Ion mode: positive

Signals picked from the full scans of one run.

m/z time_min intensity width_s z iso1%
158.002 10.12 2.7e1 9 - -
139.983 10.13 2.7e1 10 - -
113.964 10.15 4.6e1 17 - -
361.311 10.15 1.9e1 4 - -
141.962 10.16 5.0e1 7 - -
102.015 10.16 1.4e1 4 - -
100.507 10.19 2.5e1 63 - -
338.234 10.19 1.8e1 2 - -
209.190 10.19 1.3e1 5 - -
186.955 10.20 3.8e1 16 - -
115.963 10.20 1.7e1 5 - -
337.233 10.22 7.2e1 7 - -
130.964 10.22 3.5e1 22 - -
293.206 10.23 1.9e1 2 - -
297.235 10.24 2.9e1 4 - -
135.115 10.25 5.5e1 14 - -
191.177 10.25 3.7e1 12 - -
209.185 10.25 2.3e1 4 - -
295.220 10.26 1.5e1 6 - -
130.006 10.27 2.1e1 10 - -
573.243 10.27 1.3e1 4 - -
498.305 10.27 7.0e1 10 - -
615.285 10.27 2.4e1 9 - -
479.276 10.27 1.3e1 7 - -
704.314 10.28 5.2e1 10 - -
111.521 10.28 1.9e1 5 - -
262.224 10.28 1.8e1 4 - -
569.222 10.29 3.1e1 5 - -
1032.498 10.29 2.3e1 10 - -
309.203 10.29 1.8e1 4 - -
735.278 10.29 1.8e1 3 - -
1406.584 10.29 1.6e1 4 - -
453.243 10.29 1.5e1 5 - -
730.791 10.29 1.4e1 4 - -
779.271 10.29 1.3e1 2 - -
677.361 10.30 6.6e1 4 - -
366.142 10.30 6.5e1 10 - -
515.312 10.30 6.1e1 10 - -
368.638 10.30 2.3e1 4 - -
369.151 10.30 2.2e1 6 - -
